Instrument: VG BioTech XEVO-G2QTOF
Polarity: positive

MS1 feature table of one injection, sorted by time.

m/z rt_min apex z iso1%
947.267 4.00 5.0e2 - -
206.083 4.00 4.0e2 - -
206.079 4.00 3.7e2 - -
209.155 4.00 4.6e2 - -
155.108 4.00 3.4e2 - -
158.003 4.01 3.2e2 - -
836.287 4.01 9.3e2 - -
206.082 4.01 3.8e2 - -
112.018 4.01 3.2e2 - -
836.300 4.02 6.9e2 - -
182.984 4.02 4.3e2 - -
186.956 4.02 6.2e2 - -
219.099 4.02 5.3e2 - -
171.994 4.03 4.4e2 - -
182.986 4.03 4.2e2 - -
169.978 4.03 5.5e2 - -
734.327 4.03 3.4e2 - -
733.920 4.04 4.3e2 - -
128.950 4.04 4.4e2 - -
449.110 4.04 4.1e2 - -
226.181 4.04 4.1e2 - -
111.020 4.05 6.7e2 - -
112.018 4.05 3.9e2 - -
947.282 4.06 4.3e2 - -
272.541 4.07 6.3e2 - -
658.015 4.07 3.3e2 - -
503.059 4.08 6.6e2 - -
518.017 4.08 6.5e2 - -
302.040 4.08 5.1e2 - -
658.006 4.08 5.1e2 - -
779.262 4.08 4.4e2 - -
503.048 4.08 7.9e2 1 18
657.992 4.08 3.4e2 - -
289.072 4.09 6.3e2 - -
302.036 4.09 5.0e2 - -
484.079 4.09 4.0e2 2 33
302.041 4.09 7.3e2 - -
182.985 4.10 4.8e2 - -
182.187 4.10 4.2e2 - -
272.544 4.10 3.5e2 - -
503.068 4.10 3.4e2 - -
452.110 4.10 4.3e2 - -
128.952 4.11 3.4e2 - -
452.120 4.11 6.7e2 - -
191.143 4.11 4.1e2 - -
141.958 4.12 3.2e2 - -
447.092 4.13 5.7e2 - -
285.041 4.13 3.3e2 - -
1079.528 4.13 3.7e2 - -
950.109 4.13 4.4e2 1 62
899.213 4.13 3.8e2 - -
544.055 4.13 3.2e2 - -
447.088 4.14 3.8e2 - -
288.061 4.15 4.8e2 - -
643.164 4.16 3.4e2 1 28
304.055 4.16 5.5e2 - -
169.975 4.17 4.7e2 - -
182.983 4.19 4.2e2 - -
171.992 4.19 3.4e2 - -
434.363 4.20 4.2e2 - -
199.986 4.20 3.4e2 - -
834.287 4.20 5.0e2 1 53
920.523 4.20 3.6e2 - -
169.978 4.20 6.0e2 - -
834.267 4.21 7.7e2 1 29
757.437 4.21 3.4e2 - -
581.204 4.22 3.2e2 - -
287.061 4.22 4.0e2 - -
834.276 4.22 6.8e2 - -
301.031 4.23 3.8e2 - -
163.040 4.23 5.1e2 - -
595.183 4.23 3.6e2 - -
128.950 4.23 4.1e2 - -
182.986 4.23 3.8e2 - -
171.995 4.23 3.5e2 - -
625.156 4.24 4.6e2 1 47
112.018 4.24 3.8e2 - -
301.034 4.24 3.2e2 - -
304.051 4.24 3.2e2 - -
527.192 4.25 8.5e2 - -
154.990 4.25 3.2e2 - -
499.198 4.25 3.2e2 - -
625.172 4.25 8.0e2 - -
465.099 4.25 3.4e2 - -
652.240 4.26 7.4e2 - -
527.182 4.26 3.8e2 - -
597.419 4.26 3.2e2 - -
742.483 4.26 3.5e2 - -
890.550 4.26 3.3e2 - -
435.364 4.27 5.8e2 - -
597.411 4.27 4.5e2 - -
169.980 4.27 3.6e2 - -
450.111 4.27 4.4e2 - -
109.103 4.27 3.6e2 - -
529.202 4.27 6.7e2 1 39
742.471 4.27 4.6e2 1 52
109.100 4.28 4.9e2 - -
210.156 4.28 5.5e2 - -
742.484 4.28 3.4e2 - -
511.194 4.28 4.4e2 - -
611.163 4.29 8.0e2 - -
197.117 4.29 4.8e2 - -
435.360 4.29 4.4e2 - -
530.218 4.29 3.5e2 1 41
237.146 4.29 3.3e2 - -
629.187 4.29 5.0e2 - -
151.112 4.29 4.1e2 - -
450.115 4.29 3.8e2 - -
371.206 4.30 9.0e2 - -
591.147 4.30 3.8e2 1 28
596.429 4.30 3.2e2 1 62
547.213 4.30 3.3e2 - -
511.200 4.30 6.4e2 - -
501.210 4.30 5.3e2 - -
163.038 4.30 3.3e2 - -
547.218 4.31 4.4e2 1 55
434.355 4.31 3.8e2 - -
511.195 4.31 5.4e2 - -
596.416 4.31 5.0e2 - -
611.176 4.32 7.0e2 - -
629.193 4.32 4.7e2 - -
450.103 4.32 3.6e2 - -
141.090 4.32 4.5e2 - -
628.183 4.34 6.6e2 - -
182.982 4.34 3.6e2 - -
195.101 4.34 7.8e2 - -
529.216 4.35 4.0e2 - -
171.994 4.35 3.8e2 - -
254.160 4.35 3.6e2 - -
128.950 4.35 4.0e2 - -
595.392 4.36 4.2e2 - -
112.018 4.36 3.7e2 - -
195.102 4.36 8.0e2 - -
169.981 4.37 3.3e2 - -
595.381 4.37 4.5e2 - -
596.401 4.37 5.2e2 - -
398.718 4.37 6.2e2 - -
371.208 4.37 4.7e2 - -
192.144 4.37 4.5e2 - -
137.095 4.37 6.4e2 - -
371.203 4.37 5.3e2 - -
450.115 4.37 4.5e2 - -
266.143 4.37 3.6e2 - -
171.993 4.38 3.6e2 - -
406.188 4.38 4.6e2 - -
436.374 4.38 4.4e2 - -
406.697 4.38 4.2e2 - -
597.422 4.39 3.8e2 - -
192.145 4.39 3.7e2 - -
154.991 4.39 3.6e2 - -
406.195 4.39 5.5e2 - -
596.405 4.39 6.7e2 - -
595.385 4.40 4.7e2 - -
760.493 4.40 4.8e2 - -
398.716 4.40 5.0e2 2 51
199.989 4.40 3.3e2 - -
436.369 4.41 3.2e2 - -
182.985 4.41 3.7e2 - -
479.117 4.41 5.8e2 - -
128.950 4.41 4.6e2 - -
609.162 4.41 3.2e2 - -
171.993 4.42 4.8e2 - -
744.537 4.42 4.2e2 - -
930.937 4.42 3.9e2 - -
745.337 4.43 5.7e2 - -
931.170 4.43 4.1e2 - -
870.511 4.43 3.7e2 - -
745.539 4.43 3.4e2 - -
745.143 4.43 5.6e2 - -
744.752 4.43 4.9e2 - -
620.958 4.43 3.6e2 - -
744.730 4.43 5.9e2 - -
930.916 4.43 5.6e2 - -
650.216 4.44 5.8e2 - -
931.180 4.44 3.7e2 - -
371.207 4.44 3.7e2 - -
745.134 4.44 8.7e2 - -
744.936 4.44 8.0e2 - -
745.339 4.44 4.5e2 - -
930.662 4.44 4.3e2 2 96
816.267 4.45 3.6e2 - -
609.178 4.45 3.4e2 - -
609.156 4.45 5.2e2 - -
449.113 4.45 4.6e2 - -
409.157 4.45 3.7e2 1 44
836.277 4.46 6.8e2 - -
745.134 4.46 4.6e2 - -
650.214 4.46 3.7e2 - -
486.200 4.46 5.9e2 2 38
485.694 4.46 3.5e2 - -
487.217 4.46 4.2e2 2 57
609.167 4.47 8.6e2 1 28
487.203 4.47 4.0e2 1 41
756.424 4.47 9.3e2 - -
405.171 4.47 8.0e2 1 41
112.018 4.47 3.6e2 - -
141.091 4.47 3.4e2 - -
449.105 4.48 3.6e2 - -
485.696 4.48 3.5e2 - -
271.064 4.49 4.2e2 - -
